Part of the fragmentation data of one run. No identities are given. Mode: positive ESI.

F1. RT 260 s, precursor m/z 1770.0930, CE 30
strong (>30%): 339.288 625.519 626.522
medium (5-30%): 79.054 81.070 91.054 93.070 95.086 119.085 340.292

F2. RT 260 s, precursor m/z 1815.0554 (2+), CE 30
strong (>30%): 286.990 929.513 930.515
medium (5-30%): 283.018 287.992 304.215 305.001 907.522
weak (<5%): 287.027 908.528

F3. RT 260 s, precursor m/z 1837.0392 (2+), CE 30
strong (>30%): 286.990 929.517
medium (5-30%): 287.995 304.220 930.523 1837.012
weak (<5%): 305.002 463.216 1888.486 3536.719

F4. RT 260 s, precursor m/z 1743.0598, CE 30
strong (>30%): 283.019
medium (5-30%): 857.513 858.512 907.532 908.529
weak (<5%): 284.023 304.195 339.289 647.502 648.501

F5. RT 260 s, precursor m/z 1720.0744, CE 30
strong (>30%): 575.503 625.517
medium (5-30%): 81.070 95.085 109.101 184.049 304.212 339.288 710.092
weak (<5%): 121.101

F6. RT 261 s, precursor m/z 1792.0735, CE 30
strong (>30%): 283.019 907.530 908.533
medium (5-30%): 203.053 284.022 339.289 647.500 648.503
weak (<5%): 625.517 626.520

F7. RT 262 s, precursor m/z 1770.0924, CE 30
strong (>30%): 95.086 339.289 625.518 626.522
medium (5-30%): 79.054 81.070 91.054 121.101 304.230 340.292

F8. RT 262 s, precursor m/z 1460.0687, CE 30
strong (>30%): 184.073
medium (5-30%): 86.096 304.216 730.537 1460.061
weak (<5%): 335.414 375.921 414.175 819.179 1448.199

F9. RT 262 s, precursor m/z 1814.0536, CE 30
strong (>30%): 286.990 929.508
medium (5-30%): 304.203 930.511
weak (<5%): 190.690 258.435 287.993 305.001 333.829 485.200

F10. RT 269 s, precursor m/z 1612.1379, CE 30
strong (>30%): 184.073
medium (5-30%): 86.096 125.000 806.569
weak (<5%): 71.073 146.981 304.189 304.228 712.365 1151.433

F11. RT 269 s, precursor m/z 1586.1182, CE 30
strong (>30%): 184.073
medium (5-30%): 86.096 146.982 304.198 780.546 806.572
weak (<5%): 645.473 646.494 710.078 778.530

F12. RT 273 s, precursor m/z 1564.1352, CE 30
strong (>30%): 184.073
medium (5-30%): 86.096 782.570 1564.126
weak (<5%): 125.000 304.181 304.222

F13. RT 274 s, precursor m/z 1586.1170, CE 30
strong (>30%): 86.096 146.982 621.487 745.474 804.550
medium (5-30%): 213.060 260.076 304.199 599.501 716.451

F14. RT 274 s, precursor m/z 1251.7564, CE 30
strong (>30%): 886.622 1251.753
medium (5-30%): 304.227 724.572 1048.672
weak (<5%): 139.078 226.068 388.122 710.131 804.549

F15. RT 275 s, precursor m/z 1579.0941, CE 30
strong (>30%): 146.982 621.483 804.552
medium (5-30%): 86.096 304.217 599.494 745.475
weak (<5%): 81.070 95.085 710.098

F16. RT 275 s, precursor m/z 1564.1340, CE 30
strong (>30%): 184.073
medium (5-30%): 86.096 125.000 782.568
weak (<5%): 71.073 153.712 304.198 542.489 725.553

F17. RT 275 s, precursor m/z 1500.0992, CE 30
strong (>30%): 542.491 666.483 725.556
medium (5-30%): 86.097 146.982 184.073 304.220
weak (<5%): 80.614 542.401 666.363

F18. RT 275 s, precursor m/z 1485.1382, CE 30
strong (>30%): 184.073
medium (5-30%): 86.097 125.000 782.568
weak (<5%): 98.985 104.107 304.217 703.575 965.626 1485.141

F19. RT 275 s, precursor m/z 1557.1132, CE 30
strong (>30%): 184.074
medium (5-30%): 86.096 304.209 542.487 666.480 725.546 782.574
weak (<5%): 543.492 710.232 1516.347

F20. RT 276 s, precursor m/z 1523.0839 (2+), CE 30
strong (>30%): 86.096 542.490 543.491 666.480 667.486 725.558 726.558 1523.070
medium (5-30%): 146.982 304.220

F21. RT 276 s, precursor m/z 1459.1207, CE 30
strong (>30%): 184.073
medium (5-30%): 86.096 703.575 756.553
weak (<5%): 104.107 125.000 198.089 542.489 939.618 1459.116

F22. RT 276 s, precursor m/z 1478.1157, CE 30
strong (>30%): 184.073
medium (5-30%): 86.096 703.573
weak (<5%): 125.000 304.195 304.229 542.488 667.483 710.162 725.555

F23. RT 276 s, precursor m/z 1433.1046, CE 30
strong (>30%): 184.073
medium (5-30%): 86.096 703.574 730.538
weak (<5%): 104.107 125.000 198.089 304.213 913.608 1433.108

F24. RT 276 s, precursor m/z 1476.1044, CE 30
strong (>30%): 86.097 146.981 184.074 542.491 543.496 666.482 667.485 725.557 726.562
medium (5-30%): 304.223

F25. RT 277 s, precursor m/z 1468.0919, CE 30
strong (>30%): 184.073
medium (5-30%): 86.096 185.077 725.558
weak (<5%): 125.000 304.218 542.491 666.483 703.570 704.578

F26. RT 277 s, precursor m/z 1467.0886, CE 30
strong (>30%): 184.073
medium (5-30%): 86.096 703.576
weak (<5%): 125.000 304.212 542.490 666.480 725.553

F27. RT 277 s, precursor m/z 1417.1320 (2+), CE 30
strong (>30%): 184.073
medium (5-30%): 86.096 185.077 542.489 543.491 666.481 667.484 703.579 725.559 726.556

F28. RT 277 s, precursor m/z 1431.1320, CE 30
strong (>30%): 86.096 542.490 543.495 544.498 666.483 667.487 668.489 725.557 726.560 727.563

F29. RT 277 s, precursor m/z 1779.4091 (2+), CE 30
strong (>30%): 542.490 543.493 666.483 667.486 725.557 726.559
medium (5-30%): 86.096 146.982 1428.121 1429.130

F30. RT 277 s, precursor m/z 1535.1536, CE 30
strong (>30%): 184.073
medium (5-30%): 86.096 125.000 703.578 832.587
weak (<5%): 104.107 304.201 1015.643

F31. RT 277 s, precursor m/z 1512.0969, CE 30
strong (>30%): 184.073
medium (5-30%): 86.096 756.554 1512.097
weak (<5%): 104.107 125.000 198.089 304.202 730.530

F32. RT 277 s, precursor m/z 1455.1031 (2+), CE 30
strong (>30%): 86.096 146.982 184.073 542.491 666.483 725.556
medium (5-30%): 726.559 752.523 778.530 1455.088

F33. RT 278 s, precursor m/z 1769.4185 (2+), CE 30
strong (>30%): 184.073
medium (5-30%): 86.096 542.491 666.482 703.576 725.555 726.562 1406.136 1428.111 1429.138

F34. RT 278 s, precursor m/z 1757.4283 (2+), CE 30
strong (>30%): 184.073
medium (5-30%): 86.096 703.575 1406.151 1407.142
weak (<5%): 125.000 185.076 304.218 704.583 886.629

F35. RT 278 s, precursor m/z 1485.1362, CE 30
strong (>30%): 184.073
medium (5-30%): 86.096 125.000 782.568
weak (<5%): 104.107 304.208 703.576 965.626 1485.130

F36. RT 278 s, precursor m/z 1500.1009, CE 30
strong (>30%): 86.096 146.982 184.074 304.199 542.491 543.495 666.475 667.488 725.557 726.557

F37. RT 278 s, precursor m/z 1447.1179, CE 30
strong (>30%): 184.073
medium (5-30%): 86.096 125.000 703.579 744.551
weak (<5%): 104.107 198.089 304.194 304.231 711.197

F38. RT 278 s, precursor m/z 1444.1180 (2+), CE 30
strong (>30%): 184.073
medium (5-30%): 86.097 146.982 304.189 542.490 666.482 682.455 725.555 741.529 1444.122

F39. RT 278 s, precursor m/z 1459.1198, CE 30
strong (>30%): 184.073
medium (5-30%): 86.096 756.553
weak (<5%): 104.107 125.000 198.089 703.575 939.617 1459.118

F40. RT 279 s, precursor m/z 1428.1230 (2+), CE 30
strong (>30%): 542.490 666.483 725.557
medium (5-30%): 86.096 146.982 1428.124
weak (<5%): 80.613 198.089 502.495 726.558

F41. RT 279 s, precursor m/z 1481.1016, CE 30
strong (>30%): 86.096 146.982 542.490 666.483 725.556 778.536
medium (5-30%): 184.073 595.470 719.462
weak (<5%): 304.195

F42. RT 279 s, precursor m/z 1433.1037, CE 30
strong (>30%): 184.073
medium (5-30%): 86.096 703.573 730.539
weak (<5%): 71.073 104.107 125.000 198.089 304.212 1433.103

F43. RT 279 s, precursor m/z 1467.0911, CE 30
strong (>30%): 184.073
medium (5-30%): 86.097 185.077 304.196 542.492 666.480 725.550
weak (<5%): 125.000 146.981 703.567

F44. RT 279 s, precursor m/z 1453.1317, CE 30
strong (>30%): 184.073
medium (5-30%): 86.096 125.000 703.574 750.563 1453.132
weak (<5%): 104.107 304.223 542.491 933.619

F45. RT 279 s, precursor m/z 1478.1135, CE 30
strong (>30%): 184.073
medium (5-30%): 86.096 304.219 542.489 666.481 703.567
weak (<5%): 79.092 200.784 725.554 775.191

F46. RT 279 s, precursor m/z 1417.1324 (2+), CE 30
strong (>30%): 184.073
medium (5-30%): 86.096 104.107 304.199 542.492 666.481 703.575 725.561 726.558 1428.093

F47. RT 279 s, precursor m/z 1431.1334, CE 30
strong (>30%): 86.096 146.982 542.491 543.493 544.500 667.487 668.486 725.557 726.560 727.563

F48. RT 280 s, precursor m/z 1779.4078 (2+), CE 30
strong (>30%): 542.491 666.483 725.556 726.558 1428.138
medium (5-30%): 86.096 304.198 543.491 667.487 1429.104

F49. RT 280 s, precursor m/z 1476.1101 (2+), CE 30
strong (>30%): 86.096 146.981 304.208 542.491 543.491 666.482 667.488 725.557 726.565
medium (5-30%): 1476.094

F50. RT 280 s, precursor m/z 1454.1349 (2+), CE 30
strong (>30%): 184.073
medium (5-30%): 86.096 185.077 304.221 703.567 704.571 725.559 1454.127
weak (<5%): 304.184 711.629

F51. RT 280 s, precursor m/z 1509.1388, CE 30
strong (>30%): 184.073
medium (5-30%): 86.097 125.000 542.491 666.481 703.573 725.557 806.568
weak (<5%): 146.982 726.556

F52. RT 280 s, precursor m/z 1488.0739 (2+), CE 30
strong (>30%): 184.073
medium (5-30%): 86.096 304.191 304.229 542.492 666.484 667.482 725.553 726.559 1488.084

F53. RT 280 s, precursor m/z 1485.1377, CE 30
strong (>30%): 184.073
medium (5-30%): 86.096 125.000 782.570
weak (<5%): 104.107 198.090 304.218 703.577 725.550 1485.136

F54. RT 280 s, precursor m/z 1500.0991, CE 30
strong (>30%): 86.096 184.074 542.491 666.486 725.553
medium (5-30%): 146.981 198.646 304.213 710.171 1088.260

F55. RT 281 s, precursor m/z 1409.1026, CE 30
strong (>30%): 184.073
medium (5-30%): 86.096 125.000 185.077
weak (<5%): 104.107 304.227 703.568 704.576 706.534 707.536

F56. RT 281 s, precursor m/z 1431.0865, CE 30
strong (>30%): 86.096 146.982 542.489 666.480 725.557 728.522
medium (5-30%): 304.206 545.453 669.438 1431.106

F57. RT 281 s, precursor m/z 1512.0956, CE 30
strong (>30%): 184.073
medium (5-30%): 86.096 125.000 304.209 706.542 806.565 1512.105
weak (<5%): 104.108 146.982 728.528

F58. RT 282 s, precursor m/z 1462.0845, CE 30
strong (>30%): 184.073
medium (5-30%): 86.097 706.537 756.557 1462.079
weak (<5%): 125.000 146.981 198.089 304.193 304.230

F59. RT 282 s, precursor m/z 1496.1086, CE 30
strong (>30%): 184.073
medium (5-30%): 86.096 706.540 728.519 790.570
weak (<5%): 125.000 146.981 304.191 1033.450 1496.097

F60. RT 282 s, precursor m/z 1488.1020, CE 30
strong (>30%): 184.073
medium (5-30%): 86.096 706.538 782.570 1488.093
weak (<5%): 98.984 125.000 304.193

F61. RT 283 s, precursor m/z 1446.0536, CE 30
strong (>30%): 184.073
medium (5-30%): 86.096 304.213 706.540
weak (<5%): 146.982 248.789 421.001 619.248 711.403 728.516

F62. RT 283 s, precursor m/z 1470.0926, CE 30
strong (>30%): 184.073
medium (5-30%): 86.096 706.539 764.555
weak (<5%): 125.000 146.982 304.195 728.517 729.517 1470.080

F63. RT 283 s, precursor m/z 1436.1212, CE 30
strong (>30%): 184.073
medium (5-30%): 86.096 146.982 706.541 729.513
weak (<5%): 125.000 185.077 707.536 728.515 730.540

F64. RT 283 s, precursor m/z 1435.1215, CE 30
strong (>30%): 184.073
medium (5-30%): 86.096 146.982 706.538 728.519 729.499 1435.101
weak (<5%): 124.999 669.440 889.596

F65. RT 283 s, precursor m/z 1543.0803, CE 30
strong (>30%): 184.073
medium (5-30%): 86.097 304.207 706.538 712.402
weak (<5%): 136.602 146.691 206.623 260.444 561.731

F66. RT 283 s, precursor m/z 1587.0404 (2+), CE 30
strong (>30%): 86.096 146.982 545.453 669.449 728.517 1587.038
medium (5-30%): 184.073 304.194 304.231 523.470

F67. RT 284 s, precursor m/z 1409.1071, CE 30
strong (>30%): 184.073
medium (5-30%): 86.096 125.000 703.571 706.545
weak (<5%): 104.107 198.089 304.195 304.231 710.108

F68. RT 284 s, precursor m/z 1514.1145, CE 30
strong (>30%): 184.073
medium (5-30%): 86.097
weak (<5%): 125.000 185.078 304.215 706.542 711.361 808.578 1514.106

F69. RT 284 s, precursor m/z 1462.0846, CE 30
strong (>30%): 184.073
medium (5-30%): 86.097 304.202 706.539 756.554
weak (<5%): 125.000 146.982 692.938 713.048 1191.183

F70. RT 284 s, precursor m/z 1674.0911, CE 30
strong (>30%): 577.519
medium (5-30%): 71.085 81.070 83.085 85.101 95.086 97.101 109.102 651.533 652.537

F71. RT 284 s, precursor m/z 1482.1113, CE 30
strong (>30%): 184.073
medium (5-30%): 86.096 304.224 706.540 776.575 1482.101
weak (<5%): 125.000 414.057 438.231 1063.352

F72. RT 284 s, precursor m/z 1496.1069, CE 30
strong (>30%): 184.073
medium (5-30%): 86.096 304.200 706.534 713.161 790.569
weak (<5%): 184.003 305.764 508.017 1219.854

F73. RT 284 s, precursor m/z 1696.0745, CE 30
strong (>30%): 283.019
medium (5-30%): 284.021 304.200 577.520 578.519 859.533 860.534
weak (<5%): 203.052 207.998 599.500

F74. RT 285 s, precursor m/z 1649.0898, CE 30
strong (>30%): 627.534
medium (5-30%): 95.085 304.217
weak (<5%): 81.070 83.085 93.070 119.085 184.074 713.165 1437.451

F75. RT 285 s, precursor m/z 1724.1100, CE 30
strong (>30%): 577.519 627.533 651.533 652.539
medium (5-30%): 81.070 83.085 95.085 97.102 304.205 339.289

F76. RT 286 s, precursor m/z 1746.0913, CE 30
strong (>30%): 283.019 859.529 909.547
medium (5-30%): 304.196 649.514
weak (<5%): 95.086 120.965 184.073 207.998 577.516

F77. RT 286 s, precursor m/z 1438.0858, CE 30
strong (>30%): 184.073
medium (5-30%): 86.096 304.215 706.532 732.548 1438.071
weak (<5%): 138.053 321.047

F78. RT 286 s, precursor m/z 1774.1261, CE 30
strong (>30%): 341.305 627.535 628.538
medium (5-30%): 71.086 81.070 91.054 95.086 119.086 304.215 342.308

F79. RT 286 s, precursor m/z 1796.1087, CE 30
strong (>30%): 283.019 909.543 910.550
medium (5-30%): 265.008 284.023 341.305 649.513 650.520
weak (<5%): 203.053 627.531

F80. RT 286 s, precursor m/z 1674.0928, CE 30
strong (>30%): 304.220 602.518 652.537
medium (5-30%): 94.036 108.735 279.363 416.534 577.516 601.519 651.534

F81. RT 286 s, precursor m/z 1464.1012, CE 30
strong (>30%): 184.073
medium (5-30%): 86.096 125.000 732.555 1464.098
weak (<5%): 71.073 304.193

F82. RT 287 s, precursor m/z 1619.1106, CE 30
strong (>30%): 184.073
medium (5-30%): 86.097 732.554
weak (<5%): 108.818 125.000 304.196 304.239 349.329 372.572 452.025

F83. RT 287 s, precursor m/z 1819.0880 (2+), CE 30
strong (>30%): 286.990 931.525 932.527
medium (5-30%): 283.019 304.221
weak (<5%): 79.048 304.184 305.001 567.954 627.544

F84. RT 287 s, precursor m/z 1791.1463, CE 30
strong (>30%): 341.305 627.534 628.537
medium (5-30%): 71.086 81.070 91.054 95.086 109.101 119.085 342.309

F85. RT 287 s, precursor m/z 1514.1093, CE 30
strong (>30%): 184.073
medium (5-30%): 86.096 125.000 627.535 732.553 782.568 1514.126
weak (<5%): 304.193 304.232 341.304

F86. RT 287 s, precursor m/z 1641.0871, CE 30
strong (>30%): 146.982 695.462 754.536
medium (5-30%): 86.096 184.073 304.208 549.482 571.469 805.304
weak (<5%): 74.269

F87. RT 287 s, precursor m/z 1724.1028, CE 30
strong (>30%): 577.518 627.534 651.534 652.538
medium (5-30%): 71.086 81.070 91.054 95.086 304.193 341.305

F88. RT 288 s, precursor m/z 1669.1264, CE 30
strong (>30%): 184.073
medium (5-30%): 86.096 185.077 782.564 783.573
weak (<5%): 98.984 124.999 304.195

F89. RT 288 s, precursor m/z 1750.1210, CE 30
strong (>30%): 603.533 627.535
medium (5-30%): 81.070 83.086 95.086 97.102 109.101 121.101 304.217 341.304

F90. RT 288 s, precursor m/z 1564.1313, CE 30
strong (>30%): 184.073
medium (5-30%): 86.096 125.000 185.077 782.567 783.572
weak (<5%): 71.073 104.106 198.089 304.219

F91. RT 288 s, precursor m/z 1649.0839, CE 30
strong (>30%): 577.518 578.524
medium (5-30%): 83.085 85.101 95.086 97.101 304.205 712.437
weak (<5%): 109.101 265.252

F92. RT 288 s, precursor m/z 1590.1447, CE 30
strong (>30%): 184.073
medium (5-30%): 86.096 124.999 185.076 304.220 782.563
weak (<5%): 783.569 808.575 848.820 1564.411

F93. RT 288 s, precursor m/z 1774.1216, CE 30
strong (>30%): 341.305 627.534 628.537
medium (5-30%): 71.086 81.070 91.054 95.085 105.070 119.085 342.308

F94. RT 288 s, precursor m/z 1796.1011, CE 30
strong (>30%): 283.019 909.544 910.548
medium (5-30%): 265.010 284.020 341.303 649.516 650.521
weak (<5%): 203.052 627.531

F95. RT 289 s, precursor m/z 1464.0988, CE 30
strong (>30%): 184.073
medium (5-30%): 86.096 732.553 1464.098
weak (<5%): 104.107 125.000

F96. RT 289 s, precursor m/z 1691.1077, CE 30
strong (>30%): 86.096 146.982 621.486 622.487 745.476 804.552 805.555
medium (5-30%): 304.204 599.495 746.474

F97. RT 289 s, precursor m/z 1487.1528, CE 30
strong (>30%): 184.073
medium (5-30%): 86.096 125.000 705.589 782.569
weak (<5%): 104.107 304.196 965.625 1487.160

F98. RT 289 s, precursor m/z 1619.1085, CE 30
strong (>30%): 184.073
medium (5-30%): 86.096 732.554
weak (<5%): 125.000 304.211

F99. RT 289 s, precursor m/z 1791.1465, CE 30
strong (>30%): 341.305 627.534 628.538
medium (5-30%): 81.070 91.054 93.070 95.085 109.101 304.204 342.308

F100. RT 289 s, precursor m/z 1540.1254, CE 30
strong (>30%): 184.073
medium (5-30%): 86.096 125.000 758.572 782.569
weak (<5%): 304.206 732.551 808.581 872.426 1540.113

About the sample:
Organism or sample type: Homo sapiens
Acquired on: Thermo Q Exactive HF hybrid Orbitrap
Treatment: fatty acid supplementation
Material: iPSC-derived cardiomyocytes
Time: 12 days
Mass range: highmz
Genotype: wild type
Method: reversed phase C18, positive mode
Data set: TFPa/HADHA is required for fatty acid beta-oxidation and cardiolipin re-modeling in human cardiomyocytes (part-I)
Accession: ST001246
